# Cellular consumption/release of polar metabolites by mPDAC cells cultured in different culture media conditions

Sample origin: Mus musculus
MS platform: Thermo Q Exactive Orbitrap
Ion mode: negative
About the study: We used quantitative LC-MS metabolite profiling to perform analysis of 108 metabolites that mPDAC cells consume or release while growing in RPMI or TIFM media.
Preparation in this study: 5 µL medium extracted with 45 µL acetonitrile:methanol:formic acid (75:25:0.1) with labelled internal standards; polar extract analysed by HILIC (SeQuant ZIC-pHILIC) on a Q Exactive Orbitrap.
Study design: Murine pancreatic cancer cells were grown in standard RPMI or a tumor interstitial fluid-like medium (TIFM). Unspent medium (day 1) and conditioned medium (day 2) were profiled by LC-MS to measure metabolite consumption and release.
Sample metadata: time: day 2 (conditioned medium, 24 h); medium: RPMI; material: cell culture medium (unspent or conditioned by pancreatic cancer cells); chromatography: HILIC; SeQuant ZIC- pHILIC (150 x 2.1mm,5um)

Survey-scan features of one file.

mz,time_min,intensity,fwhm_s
127.026,10.00,8.3e4,9
94.990,10.00,6.1e4,7
315.126,10.00,5.5e4,14
317.132,10.00,5.2e4,17
180.118,10.00,3.9e4,12
128.004,10.00,3.6e4,12
294.402,10.00,2.7e4,18
866.864,10.00,2.6e4,8
167.024,10.00,2.3e4,15
281.049,10.02,1.0e5,14
167.005,10.02,7.8e4,20
132.044,10.02,6.9e4,13
210.995,10.02,4.4e4,15
117.050,10.02,4.1e4,14
489.029,10.02,3.5e4,13
94.993,10.02,3.4e4,14
126.992,10.02,3.4e4,13
178.468,10.02,2.3e4,7
81.046,10.04,2.2e4,20
185.219,10.04,2.2e4,8
431.050,10.06,4.1e4,8
323.101,10.06,3.4e4,8
127.020,10.06,2.8e4,8
309.027,10.06,2.6e4,11
137.025,10.06,2.5e4,26
103.016,10.06,2.0e4,20
324.046,10.08,4.1e4,32
86.025,10.08,3.5e4,24
307.010,10.08,3.4e4,20
131.055,10.08,3.4e4,46
285.084,10.08,3.3e4,10
142.052,10.08,3.3e4,19
360.946,10.08,2.6e4,8
301.978,10.10,1.8e5,15
302.975,10.10,1.8e5,15
153.029,10.10,6.5e4,18
150.088,10.10,6.2e4,12
306.013,10.10,4.5e4,18
177.071,10.10,4.2e4,11
187.063,10.10,3.3e4,20
142.918,10.10,2.8e4,21
91.031,10.10,2.7e4,14
341.112,10.10,2.7e4,17
179.036,10.10,2.5e4,13
215.058,10.10,2.1e4,13
232.977,10.10,2.1e4,7
73.700,10.10,2.1e4,8
188.449,10.10,2.0e4,5
145.052,10.12,1.1e5,17
132.924,10.12,6.5e4,17
369.048,10.12,6.4e4,10
163.036,10.12,4.2e4,20
275.120,10.12,3.2e4,12
144.031,10.12,2.8e4,19
196.078,10.12,2.5e4,10
378.957,10.14,2.2e5,13
188.058,10.14,1.3e5,13
382.992,10.14,5.7e4,10
239.025,10.14,4.3e4,11
277.966,10.14,3.1e4,11
299.975,10.14,3.1e4,12
242.105,10.14,2.4e4,24
83.014,10.14,2.1e4,12
668.139,10.14,2.0e4,11
100.041,10.16,1.5e5,53
116.929,10.16,1.3e5,20
270.105,10.16,1.2e5,15
254.884,10.16,8.7e4,19
211.933,10.16,5.0e4,17
166.027,10.16,3.7e4,27
166.064,10.16,3.6e4,14
287.914,10.16,2.9e4,15
283.109,10.16,2.5e4,8
156.945,10.16,2.3e4,13
207.038,10.16,2.2e4,12
319.030,10.18,2.1e5,33
286.914,10.18,1.9e5,13
209.936,10.18,1.2e5,15
310.905,10.18,1.1e5,12
288.911,10.18,8.0e4,13
136.044,10.18,4.6e4,5
292.894,10.18,3.4e4,10
181.047,10.18,3.2e4,13
237.952,10.18,3.1e4,17
364.892,10.18,2.5e4,8
317.003,10.18,2.4e4,5
397.007,10.18,2.4e4,12
192.913,10.18,2.3e4,8
298.992,10.18,2.3e4,8
174.956,10.20,2.5e5,14
236.955,10.20,4.8e4,12
188.941,10.20,4.2e4,14
166.959,10.20,3.8e4,20
155.948,10.20,2.8e4,13
212.930,10.20,2.6e4,11
130.958,10.20,2.5e4,18
268.903,10.20,2.2e4,7
136.864,10.20,2.1e4,14
227.080,10.20,2.1e4,10
184.969,10.20,2.1e4,21
252.886,10.22,7.2e4,15
234.923,10.22,4.8e4,15
138.060,10.22,4.6e4,8
135.031,10.22,3.5e4,41
314.933,10.22,2.1e4,6
313.933,10.24,9.3e4,14
136.044,10.24,8.6e4,5
233.926,10.24,7.9e4,13
293.131,10.24,7.3e4,8
177.042,10.24,4.2e4,50
298.916,10.24,2.2e4,14
358.991,10.26,1.8e5,7
355.981,10.26,9.7e4,10
340.981,10.26,5.6e4,6
280.008,10.26,4.5e4,8
290.121,10.26,4.2e4,8
135.946,10.26,3.1e4,19
234.993,10.26,2.6e4,7
282.012,10.28,2.1e5,8
283.010,10.28,1.6e5,8
106.043,10.28,1.3e5,10
249.999,10.28,1.2e5,10
279.002,10.28,1.0e5,10
279.999,10.28,8.6e4,8
234.072,10.28,7.1e4,6
334.101,10.28,7.0e4,14
237.082,10.28,5.5e4,6
185.024,10.28,5.0e4,8
182.014,10.28,4.9e4,5
256.097,10.28,4.5e4,7
147.039,10.28,4.1e4,10
225.112,10.28,4.1e4,13
265.085,10.28,2.9e4,12
257.048,10.28,2.8e4,6
80.917,10.28,2.8e4,23
288.999,10.28,2.7e4,6
129.028,10.28,2.7e4,7
275.099,10.28,2.4e4,6
150.024,10.30,1.9e5,8
316.113,10.30,1.6e5,12
82.030,10.30,1.1e5,43
208.085,10.30,8.5e4,17
203.035,10.30,7.6e4,8
354.083,10.30,7.2e4,8
290.140,10.30,4.9e4,13
175.063,10.30,4.7e4,38
200.025,10.30,4.2e4,7
411.093,10.30,3.8e4,14
323.991,10.30,3.5e4,6
108.043,10.30,3.2e4,11
137.987,10.30,3.0e4,32
668.101,10.30,2.1e4,8
268.097,10.30,2.1e4,10
311.171,10.30,2.0e4,13
219.067,10.32,1.6e5,11
94.978,10.32,1.6e5,24
146.040,10.32,1.2e5,13
188.094,10.32,5.8e4,21
237.008,10.32,5.3e4,7
293.178,10.32,5.0e4,33
160.063,10.32,4.1e4,42
78.036,10.32,3.9e4,9
201.101,10.32,3.9e4,8
109.050,10.32,3.5e4,10
281.099,10.32,3.1e4,6
403.009,10.34,1.9e5,14
326.112,10.34,1.5e5,11
188.964,10.34,1.2e5,8
266.942,10.34,8.0e4,9
159.519,10.34,7.5e4,24
279.083,10.34,4.4e4,8
553.768,10.34,3.9e4,7
301.056,10.34,3.9e4,6
213.039,10.34,3.8e4,18
135.061,10.34,3.7e4,7
334.995,10.34,3.7e4,6
119.313,10.34,2.7e4,36
115.944,10.34,2.7e4,15
143.072,10.34,2.4e4,24
77.029,10.34,2.4e4,8
88.799,10.34,2.3e4,30
176.458,10.34,2.1e4,13
107.594,10.34,2.1e4,13
317.098,10.36,2.1e5,11
326.030,10.36,1.8e5,13
327.027,10.36,1.2e5,13
151.074,10.36,8.1e4,12
78.960,10.36,7.4e4,9
151.052,10.36,6.6e4,11
159.031,10.36,5.8e4,42
172.021,10.36,5.2e4,8
381.103,10.36,4.2e4,11
140.920,10.36,3.9e4,19
221.007,10.36,3.0e4,11
149.316,10.36,2.9e4,32
340.929,10.36,2.8e4,8
276.714,10.36,2.8e4,12
138.007,10.36,2.6e4,19
128.692,10.36,2.5e4,31
152.061,10.38,2.1e5,11
106.070,10.38,1.8e5,11
149.057,10.38,1.4e5,12
102.057,10.38,1.2e5,17
397.991,10.38,1.0e5,13
263.057,10.38,8.9e4,9
159.521,10.38,8.2e4,7
226.096,10.38,8.2e4,14
324.027,10.38,6.8e4,13
250.079,10.38,5.3e4,7
301.065,10.38,4.7e4,5
465.160,10.38,4.1e4,5
156.344,10.38,4.0e4,8
294.402,10.38,4.0e4,11
340.995,10.38,4.0e4,17
205.875,10.38,3.7e4,13
301.904,10.38,3.7e4,30
157.052,10.38,3.6e4,36
469.734,10.38,3.4e4,25
115.965,10.38,3.2e4,11
312.355,10.38,3.1e4,22
167.013,10.38,2.8e4,13
152.003,10.38,2.7e4,8
94.773,10.38,2.6e4,30
395.752,10.38,2.6e4,17
75.477,10.38,2.6e4,7
80.141,10.38,2.4e4,9
115.603,10.38,2.4e4,40
158.589,10.38,2.2e4,48
484.929,10.38,2.2e4,12
93.007,10.38,2.1e4,8
342.082,10.40,1.2e5,9
147.044,10.40,9.1e4,12
470.177,10.40,7.4e4,8
258.041,10.40,5.0e4,9
753.661,10.40,4.4e4,20
668.459,10.40,4.0e4,12
159.576,10.40,3.8e4,36
250.990,10.40,3.6e4,11
364.064,10.40,3.6e4,13
189.042,10.40,3.3e4,30
162.539,10.40,3.1e4,27
384.522,10.40,3.1e4,28
188.418,10.40,3.0e4,24
384.998,10.40,3.0e4,9
123.990,10.40,2.9e4,20
98.798,10.40,2.8e4,15
464.098,10.40,2.8e4,12
85.184,10.40,2.7e4,18
97.521,10.40,2.7e4,32
283.108,10.40,2.6e4,12
74.202,10.40,2.5e4,14
108.137,10.40,2.5e4,33
82.637,10.40,2.5e4,14
146.692,10.40,2.5e4,28
109.795,10.40,2.4e4,30
98.793,10.40,2.4e4,17
74.219,10.40,2.4e4,32
71.795,10.40,2.4e4,19
79.106,10.40,2.1e4,18
74.205,10.40,2.0e4,24
298.118,10.41,1.8e5,9
123.903,10.41,1.1e5,150
146.055,10.41,7.9e4,8
146.064,10.41,6.8e4,11
293.101,10.41,5.8e4,8
146.026,10.41,5.5e4,11
315.083,10.41,5.2e4,11
146.031,10.41,5.1e4,6
322.010,10.41,5.0e4,12
521.151,10.41,4.9e4,5
516.135,10.41,4.0e4,8
94.990,10.41,3.9e4,30
94.971,10.41,3.7e4,25
116.036,10.41,3.1e4,19
566.582,10.41,2.9e4,25
333.016,10.41,2.7e4,8
260.752,10.41,2.6e4,13
152.924,10.41,2.5e4,38
191.058,10.41,2.5e4,19
90.031,10.41,2.3e4,11
74.208,10.41,2.2e4,9
97.989,10.41,2.2e4,13
201.636,10.41,2.1e4,13
85.190,10.41,2.0e4,26
151.046,10.43,1.2e5,9
168.029,10.43,1.2e5,14
151.080,10.43,9.4e4,8
186.042,10.43,7.2e4,13
181.016,10.43,6.0e4,8
499.169,10.43,4.6e4,8
423.933,10.43,4.2e4,20
159.458,10.43,4.1e4,20
171.068,10.43,3.4e4,53
586.766,10.43,3.4e4,13
146.060,10.43,3.3e4,9
260.991,10.43,2.8e4,9
144.137,10.43,2.8e4,31
130.846,10.43,2.7e4,12
436.950,10.43,2.7e4,14
232.614,10.43,2.6e4,39
95.985,10.43,2.6e4,7
179.107,10.43,2.3e4,9
94.328,10.43,2.1e4,17
117.436,10.43,2.0e4,14
131.047,10.45,1.9e5,6
151.056,10.45,1.6e5,13
193.066,10.45,1.4e5,13
347.099,10.45,1.1e5,12
267.013,10.45,1.1e5,13
332.181,10.45,7.3e4,8
638.063,10.45,6.9e4,21
154.052,10.45,6.2e4,12
553.813,10.45,5.5e4,7
494.153,10.45,5.2e4,9
662.402,10.45,4.4e4,18
327.036,10.45,2.9e4,9
85.193,10.45,2.8e4,7
139.977,10.45,2.7e4,6
81.197,10.45,2.7e4,12
74.190,10.45,2.2e4,15
608.036,10.45,2.1e4,7
74.208,10.45,2.1e4,19
81.552,10.45,2.0e4,21
159.516,10.47,8.7e4,9
255.068,10.47,4.8e4,14
98.025,10.47,4.4e4,19
369.081,10.47,3.9e4,12
753.672,10.47,3.8e4,12
151.089,10.47,3.6e4,11
255.026,10.47,3.4e4,5
115.963,10.47,3.3e4,15
464.118,10.47,2.9e4,18
260.998,10.47,2.6e4,13
120.058,10.47,2.5e4,12
74.224,10.47,2.0e4,9
74.843,10.47,2.0e4,26
165.051,10.49,1.8e5,13
193.046,10.49,1.5e5,12
136.100,10.49,1.2e5,13
138.989,10.49,1.0e5,86
334.000,10.49,4.8e4,14
166.995,10.49,4.0e4,8
97.521,10.49,2.3e4,15
151.045,10.51,2.3e5,8
269.129,10.51,1.9e5,12
256.022,10.51,1.2e5,11
124.041,10.51,5.5e4,40
196.054,10.51,3.9e4,11
164.985,10.51,3.4e4,81
294.401,10.51,3.1e4,21
173.091,10.51,2.6e4,19
216.296,10.51,2.6e4,24
310.098,10.53,1.6e5,7
132.025,10.53,9.1e4,7
288.116,10.53,7.5e4,6
305.081,10.53,7.2e4,6
80.966,10.53,4.9e4,6
306.084,10.53,4.8e4,6
332.080,10.53,4.4e4,5
236.079,10.53,3.9e4,12
350.363,10.53,3.2e4,32
312.096,10.53,2.9e4,8
138.003,10.53,2.5e4,11
104.414,10.53,2.2e4,63
115.004,10.55,1.4e5,7
167.059,10.55,4.4e4,17
166.027,10.55,3.4e4,6
411.496,10.55,2.5e4,7
98.810,10.55,2.1e4,14
88.989,10.55,2.0e4,15
94.973,10.57,7.1e4,11
436.059,10.57,6.9e4,14
132.018,10.57,6.8e4,7
132.044,10.57,4.4e4,12
334.999,10.57,3.8e4,13
662.390,10.57,3.5e4,9
140.073,10.57,2.8e4,56
586.759,10.57,2.8e4,6
81.046,10.57,2.6e4,13
210.881,10.57,2.2e4,18
116.036,10.57,2.2e4,12
116.026,10.57,2.1e4,9
166.083,10.59,2.1e5,9
118.034,10.59,1.4e5,7
114.020,10.59,6.7e4,14
209.061,10.59,4.3e4,12
222.064,10.59,3.8e4,15
446.085,10.59,3.0e4,8
337.002,10.59,2.8e4,13
140.244,10.59,2.8e4,14
85.201,10.59,2.4e4,21
99.418,10.59,2.2e4,27
273.097,10.61,1.7e5,11
137.042,10.61,1.6e5,17
136.059,10.61,1.1e5,8
136.031,10.61,9.1e4,11
454.113,10.61,6.7e4,10
450.099,10.61,5.8e4,6
287.052,10.61,5.1e4,12
523.380,10.61,4.2e4,26
